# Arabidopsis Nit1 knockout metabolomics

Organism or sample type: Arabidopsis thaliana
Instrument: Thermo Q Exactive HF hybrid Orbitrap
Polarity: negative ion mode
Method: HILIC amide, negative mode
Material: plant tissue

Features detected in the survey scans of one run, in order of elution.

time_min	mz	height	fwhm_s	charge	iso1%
3.56	145.013	1.4e6	1	-	-
3.56	295.086	1.2e6	1	-	-
3.56	289.020	7.3e5	1	-	-
3.57	281.070	3.2e6	2	1	8
3.57	122.975	2.9e6	2	-	-
3.57	238.072	2.2e6	2	-	-
3.57	100.003	2.2e6	3	-	-
3.57	815.500	2.2e6	1	1	56
3.57	164.985	1.4e6	2	-	-
3.57	741.473	1.1e6	3	-	-
3.57	248.894	9.4e5	3	-	-
3.57	247.892	8.6e5	3	-	-
3.57	200.020	6.3e5	17	-	-
3.57	281.099	5.3e5	4	-	-
3.57	138.019	5.0e5	2	-	-
3.57	464.178	4.0e5	3	-	-
3.57	221.874	2.7e5	2	-	-
3.58	89.023	1.5e6	1	-	-
3.58	100.932	1.5e6	6	-	-
3.58	263.016	1.5e6	6	-	-
3.58	115.002	1.1e6	4	-	-
3.58	248.922	6.6e5	9	1	15
3.58	249.849	6.6e5	3	-	-
3.58	397.146	5.5e5	4	-	-
3.58	207.918	4.0e5	12	-	-
3.58	224.909	3.6e5	5	-	-
3.59	216.877	2.5e6	10	-	-
3.59	222.830	1.6e6	5	-	-
3.59	224.827	1.5e6	5	-	-
3.59	385.114	1.4e6	15	1	15
3.59	168.886	1.2e6	10	-	-
3.59	212.884	5.2e5	10	-	-
3.59	144.922	4.7e5	43	-	-
3.59	226.824	3.9e5	5	-	-
3.59	170.883	3.4e5	9	-	-
3.59	133.050	3.1e5	4	-	-
3.59	133.066	2.8e5	16	-	-
3.60	91.002	1.9e6	3	-	-
3.60	101.023	4.2e5	5	-	-
3.61	221.045	1.6e6	6	1	13
3.61	218.103	3.3e5	11	-	-
3.64	115.003	8.7e5	33	-	-
3.66	89.023	2.9e6	5	-	-
3.67	91.002	1.8e6	5	-	-
3.67	122.975	1.3e6	3	-	-
3.68	322.093	1.8e6	6	1	21
3.68	132.867	1.1e6	7	-	-
3.68	385.090	8.7e5	6	1	17
3.68	201.802	5.8e5	31	-	-
3.68	193.815	3.3e5	31	-	-
3.68	100.003	1.1e6	4	1	5
3.71	219.044	4.1e6	8	1	8
3.71	72.992	1.8e6	4	-	-
3.71	191.034	1.4e6	7	-	-
3.71	122.975	1.1e6	11	1	2
3.71	417.087	1.0e6	6	1	20
3.71	389.065	8.8e5	6	1	23
3.71	433.209	7.6e5	7	1	19
3.71	192.033	6.3e5	8	-	-
3.71	152.034	4.7e5	18	-	-
3.71	161.081	4.2e5	39	-	-
3.71	106.980	5.2e5	1	-	-
3.71	71.013	3.6e5	9	-	-
3.74	100.003	9.9e5	4	-	-
3.74	280.047	8.0e5	7	1	15
3.75	128.009	1.3e6	2	-	-
3.75	108.975	3.5e5	2	-	-
3.77	72.992	1.5e6	4	-	-
3.78	100.932	1.4e6	9	-	-
3.78	142.998	1.1e6	9	-	-
3.78	461.077	4.7e5	5	1	22
3.79	107.983	3.9e5	3	-	-
3.79	115.920	3.7e5	12	-	-
3.80	100.003	9.2e5	5	-	-
3.80	405.141	3.2e5	8	1	25
3.81	129.038	6.5e5	15	-	-
3.81	191.958	5.1e5	8	-	-
3.81	299.008	4.1e5	6	-	-
3.81	101.023	3.9e5	15	-	-
3.81	236.951	3.6e5	6	-	-
3.82	493.176	1.0e6	8	1	26
3.82	344.099	6.4e5	9	1	14
3.82	108.975	9.5e5	5	-	-
3.82	207.932	4.8e5	8	-	-
3.82	252.925	4.6e5	4	-	-
3.85	128.009	1.2e6	4	-	-
3.86	147.065	1.5e6	10	-	-
3.86	99.008	1.5e6	3	-	-
3.86	108.976	5.7e5	2	-	-
3.87	73.028	2.5e6	2	-	-
3.87	91.002	1.9e6	13	-	-
3.87	122.024	6.8e5	7	-	-
3.88	89.023	3.1e6	2	-	-
3.88	431.193	1.7e6	13	-	-
3.88	309.119	7.7e5	9	1	17
3.88	449.186	4.7e5	9	-	-
3.89	72.992	1.8e6	5	-	-
3.89	117.040	7.5e5	2	-	-
3.90	99.008	3.6e6	2	-	-
3.90	397.147	3.0e5	6	-	-
3.91	132.867	1.3e6	6	-	-
3.91	100.003	1.1e6	6	-	-
3.91	432.196	3.9e5	12	-	-
3.91	128.931	3.1e5	9	-	-
3.91	503.214	3.1e5	5	-	-
3.92	99.008	3.9e6	3	1	6
3.92	277.861	1.6e6	8	1	6
3.92	216.944	8.6e5	7	-	-
3.92	273.002	5.3e5	5	-	-
3.92	281.855	5.3e5	7	-	-
3.92	421.164	5.1e5	8	-	-
3.92	201.996	4.2e5	8	-	-
3.92	288.966	3.6e5	5	-	-
3.93	122.975	1.5e6	5	-	-
3.93	235.919	4.8e5	7	-	-
3.93	205.017	2.9e5	21	-	-
3.94	241.884	5.2e5	8	-	-
3.94	217.971	3.8e5	8	-	-
3.94	257.028	3.3e5	6	-	-
3.94	89.023	3.0e6	3	-	-
3.94	72.992	1.8e6	3	-	-
3.94	100.003	1.1e6	5	-	-
3.94	189.076	6.4e5	6	1	7
3.94	394.099	6.0e5	10	-	-
3.94	233.934	5.4e5	8	-	-
3.94	464.178	4.6e5	8	1	22
3.94	309.047	4.2e5	8	-	-
3.94	149.045	4.1e5	11	-	-
3.94	206.915	4.1e5	8	-	-
3.94	450.162	3.9e5	18	1	22
3.94	243.881	3.3e5	8	-	-
3.94	113.023	3.0e5	20	-	-
3.95	117.040	8.4e5	4	-	-
3.95	153.868	3.0e5	26	-	-
3.97	377.109	1.5e6	16	1	14
3.98	388.089	2.6e5	5	-	-
3.99	167.045	2.7e5	8	-	-
4.00	240.036	5.9e5	8	-	-
4.00	213.017	4.3e5	8	-	-
4.00	243.064	4.1e5	6	-	-
4.01	89.023	3.1e6	4	-	-
4.01	118.022	1.7e6	4	-	-
4.03	72.992	1.6e6	10	-	-
4.03	100.932	1.4e6	24	-	-
4.03	132.867	1.3e6	3	-	-
4.03	100.003	9.4e5	6	-	-
4.03	255.822	9.3e5	11	-	-
4.03	257.819	8.0e5	13	-	-
4.03	141.867	4.3e5	29	-	-
4.03	171.029	2.9e5	6	-	-
4.03	185.865	2.6e5	38	-	-
4.04	147.065	2.6e6	34	-	-
4.04	189.857	2.4e6	37	-	-
4.04	181.071	2.1e6	6	1	8
4.04	162.838	1.1e6	17	-	-
4.04	364.089	8.3e5	13	-	-
4.04	226.108	6.9e5	18	1	15
4.04	337.070	4.0e5	13	1	16
4.04	135.065	3.3e5	6	-	-
4.04	259.816	2.8e5	13	-	-
4.06	385.090	5.3e5	8	1	17
4.08	322.093	1.6e6	8	-	-
4.08	146.938	7.9e5	31	-	-
4.09	347.099	3.1e6	12	1	15
4.09	133.050	7.8e5	6	-	-
4.09	339.067	2.8e5	9	-	-
4.11	112.984	3.9e5	35	-	-
4.12	129.019	7.7e5	4	-	-
4.13	187.860	3.8e6	37	-	-
4.13	404.120	2.4e6	6	-	-
4.13	387.167	1.4e6	18	1	25
4.13	272.078	1.1e6	14	1	13
4.13	133.050	1.0e6	6	1	6
4.13	335.074	1.0e6	6	1	13
4.13	190.928	9.6e5	18	-	-
4.13	100.003	9.5e5	4	-	-
4.13	350.037	9.3e5	10	1	13
4.13	341.146	6.4e5	10	1	14
4.13	71.013	4.7e5	25	-	-
4.13	186.113	4.2e5	16	-	-
4.13	110.024	4.1e5	4	-	-
4.13	143.864	2.7e5	37	-	-
4.14	191.855	4.2e5	36	-	-
4.15	112.987	5.4e5	6	-	-
4.16	99.008	2.8e6	2	-	-
4.16	103.002	2.3e6	2	-	-
4.16	122.975	2.3e6	14	-	-
4.16	72.992	1.1e6	3	-	-
4.16	379.098	7.6e5	7	1	20
4.16	85.028	5.9e5	2	-	-
4.16	405.124	4.2e5	6	1	18
4.16	424.147	3.6e5	8	-	-
4.17	89.023	2.0e6	6	-	-
4.17	189.076	6.6e5	5	1	8
4.17	378.105	4.4e5	8	-	-
4.17	357.120	3.3e5	15	1	22
4.17	100.003	1.3e6	2	1	2
4.17	83.013	5.8e5	2	-	-
4.18	117.018	3.1e6	6	-	-
4.18	71.013	1.6e6	2	-	-
4.18	351.862	6.1e5	8	-	-
4.18	353.859	5.5e5	7	-	-
4.18	130.022	3.8e5	2	-	-
4.19	91.002	1.9e6	3	-	-
4.20	117.018	2.8e6	1	-	-
4.20	160.841	2.0e6	23	-	-
4.20	162.838	1.9e6	11	-	-
4.20	100.003	1.4e6	9	-	-
4.20	243.051	1.3e6	9	1	11
4.20	140.985	8.1e5	5	-	-
4.20	418.145	7.2e5	5	1	23
4.20	164.835	5.5e5	22	-	-
4.20	333.083	4.7e5	8	-	-
4.20	323.018	4.3e5	8	-	-
4.20	315.885	4.3e5	12	-	-
4.20	151.003	4.3e5	8	-	-
4.20	227.019	4.0e5	6	-	-
4.20	281.052	3.6e5	13	-	-
4.20	281.070	3.0e5	4	-	-
4.20	317.882	3.0e5	7	-	-
4.20	169.013	2.8e5	8	-	-
4.20	319.067	2.6e5	16	-	-
4.21	115.003	1.5e6	11	1	5
4.21	217.071	6.1e5	4	-	-
4.21	175.060	5.9e5	39	-	-
4.21	309.047	3.9e5	10	-	-
4.21	254.031	3.6e5	4	-	-
4.21	61.996	3.2e5	3	-	-
4.22	132.867	2.1e6	5	-	-
4.22	292.031	1.1e6	18	1	12
4.23	83.013	1.9e6	3	-	-
4.23	134.864	1.4e6	25	-	-
4.23	141.018	2.9e5	8	-	-
4.23	124.971	2.7e5	6	-	-
4.23	155.009	6.4e5	6	-	-
4.23	226.933	5.4e5	5	-	-
4.23	140.985	4.4e5	3	-	-
4.23	297.098	3.6e5	4	-	-
4.23	61.978	2.9e5	6	-	-
4.23	309.102	2.7e5	5	-	-
4.23	437.159	2.7e5	8	-	-
4.23	142.966	2.7e5	3	-	-
4.24	91.002	2.1e6	2	-	-
4.24	159.029	1.9e6	7	-	-
4.24	124.987	7.1e5	4	-	-
4.26	177.040	2.3e6	7	1	10
4.26	136.862	7.1e5	20	-	-
4.26	213.017	7.0e5	4	-	-
4.26	223.046	3.4e6	6	1	9
4.26	183.999	3.2e6	5	1	4
4.26	383.047	3.1e6	6	1	20
4.26	83.013	2.8e6	6	-	-
4.26	228.051	2.5e6	5	-	-
4.26	208.985	2.1e6	7	1	5
4.26	101.023	1.7e6	6	-	-
4.26	361.151	1.6e6	8	1	25
4.26	339.093	1.2e6	20	-	-
4.26	391.033	1.1e6	3	1	8
4.26	87.007	1.1e6	10	-	-
4.26	469.082	1.1e6	5	-	-
4.26	400.945	1.0e6	8	-	-
4.26	124.987	9.4e5	5	-	-
4.26	385.151	9.0e5	6	1	21
4.26	421.164	8.4e5	6	1	27
4.26	351.057	8.3e5	6	-	-
4.26	308.055	7.5e5	10	-	-
4.26	140.009	7.0e5	5	-	-
4.26	63.503	5.9e5	13	-	-
4.26	377.054	5.8e5	4	-	-
4.26	315.003	4.8e5	9	-	-
4.26	581.189	4.4e5	3	1	42
4.26	310.051	3.6e5	3	-	-
4.26	86.756	3.6e5	7	-	-
4.26	63.505	3.2e5	13	-	-
4.26	418.135	3.1e5	5	-	-
4.26	182.969	3.0e5	11	-	-
4.26	321.100	2.9e5	3	-	-
4.26	68.997	2.7e5	9	-	-
4.26	206.045	2.7e5	3	-	-
4.27	73.028	1.1e6	10	-	-
4.27	127.003	6.8e5	10	-	-
4.27	275.041	6.0e5	6	-	-
4.27	287.005	5.8e5	7	-	-
4.27	817.513	5.8e5	5	1	43
4.27	120.995	5.2e5	5	-	-
4.27	110.024	4.2e5	11	-	-
4.27	390.037	3.7e5	2	-	-
4.27	837.485	3.7e5	4	1	54
4.27	447.959	2.6e5	4	-	-
4.28	104.006	6.5e5	14	-	-
4.28	130.998	3.5e5	6	-	-
4.28	88.987	2.8e5	9	-	-
4.28	67.018	3.6e5	9	-	-
4.29	80.915	1.0e6	2	-	-
4.29	259.119	7.5e5	4	-	-
4.29	86.032	3.4e5	8	-	-
4.29	254.003	2.9e5	7	-	-
4.30	147.029	1.4e6	11	-	-
4.30	117.018	1.8e6	3	-	-
4.30	143.034	8.5e5	6	-	-
4.30	180.812	8.0e5	6	-	-
4.30	143.001	5.9e5	3	-	-
4.30	335.062	4.8e5	3	-	-
4.30	227.057	4.0e5	9	-	-
4.30	143.029	3.9e5	7	-	-
4.30	227.009	3.3e5	3	-	-
4.30	143.004	2.9e5	4	-	-
4.31	80.916	3.7e6	4	-	-
4.31	144.001	2.5e6	4	-	-
4.31	91.002	1.9e6	4	-	-
4.31	815.501	1.4e6	3	1	48
4.31	248.024	1.1e6	7	-	-
4.31	173.050	5.8e5	3	-	-
4.31	173.001	5.5e5	8	-	-
4.31	290.945	5.2e5	11	-	-
4.31	172.965	4.9e5	2	-	-
4.31	68.236	3.1e5	4	-	-
4.31	67.736	3.1e5	4	-	-
4.31	465.113	2.6e5	3	-	-
4.32	78.918	3.1e6	4	-	-
4.32	325.078	5.0e5	22	-	-
4.32	250.739	4.5e5	3	-	-
4.32	208.786	3.7e5	4	-	-
4.32	352.004	2.7e5	3	-	-
4.33	222.765	1.4e6	4	-	-
4.33	220.767	6.0e5	4	-	-
4.33	135.044	3.8e5	5	-	-
4.33	231.810	3.0e5	5	-	-
4.33	627.073	2.7e5	4	-	-
4.33	233.808	2.7e5	4	-	-
4.34	272.936	3.9e5	3	-	-
4.35	547.147	3.2e6	6	1	26
4.35	377.101	2.6e6	4	1	19
4.35	421.051	1.9e6	3	1	17
4.35	117.018	1.7e6	4	-	-
4.35	178.815	1.6e6	6	-	-
4.35	404.120	1.2e6	4	1	18
4.35	224.763	1.1e6	4	-	-
4.35	176.817	9.8e5	6	-	-
4.35	206.789	9.0e5	4	-	-
4.35	204.791	5.8e5	4	-	-
4.35	288.957	5.4e5	3	-	-
4.35	119.049	4.5e5	2	-	-
4.35	290.955	4.1e5	3	-	-
4.35	399.094	3.8e5	4	-	-
4.35	399.057	3.0e5	3	-	-
4.35	299.114	3.0e5	6	-	-
4.35	629.071	2.9e5	3	-	-
4.35	96.782	2.8e5	5	-	-
4.35	226.761	2.8e5	3	-	-
4.35	465.077	2.8e5	3	-	-
4.35	165.019	2.7e5	17	-	-
4.35	317.115	2.7e5	6	-	-
4.39	345.119	1.4e6	6	1	18
4.39	295.104	6.5e5	6	1	15
4.39	259.119	2.8e5	4	-	-
4.43	71.013	2.4e6	10	-	-
4.43	89.023	1.1e6	2	-	-
4.44	112.987	3.9e6	2	-	-
4.44	117.018	1.1e6	5	-	-
4.44	309.120	5.4e5	6	1	15
4.44	163.060	4.4e5	19	-	-
4.44	89.023	1.2e6	4	-	-
4.44	149.045	3.4e5	13	-	-
4.45	209.066	7.9e5	8	-	-
4.47	112.987	3.1e6	8	-	-
4.47	104.006	4.0e5	15	-	-
4.47	195.051	3.5e5	9	1	8
4.47	128.958	3.4e5	19	-	-
4.48	162.838	2.0e6	9	1	3
4.48	309.083	1.3e6	5	1	13
4.48	521.203	1.3e6	5	1	31
4.48	315.885	4.4e5	12	-	-
4.48	567.209	4.0e5	9	1	37
4.48	584.200	3.4e5	5	1	34
4.48	326.073	3.0e5	6	-	-
4.50	160.061	1.1e6	4	1	6
4.51	142.050	9.3e5	5	1	7
4.51	100.003	7.2e5	4	-	-
4.52	147.065	2.1e6	5	-	-
4.52	444.137	9.5e5	7	1	18
4.52	72.992	6.0e5	3	-	-
4.52	351.862	5.1e5	15	-	-
4.54	147.065	1.6e6	4	-	-
4.55	299.077	9.6e5	5	1	14
4.57	187.860	2.2e6	11	-	-
4.57	160.841	2.0e6	15	1	3
4.57	112.987	1.9e6	2	-	-
4.57	197.807	1.5e6	9	-	-
4.57	189.857	1.4e6	11	-	-
4.57	195.810	1.2e6	9	-	-
4.57	323.099	1.1e6	5	-	-
4.57	199.805	7.0e5	8	-	-
4.57	385.151	6.5e5	6	1	20
4.57	146.965	5.1e5	12	-	-
4.57	565.193	5.0e5	3	1	35
4.57	353.859	4.8e5	11	-	-
4.57	581.189	3.8e5	3	1	46
4.57	141.867	2.9e5	10	-	-
4.58	102.948	2.8e5	18	-	-
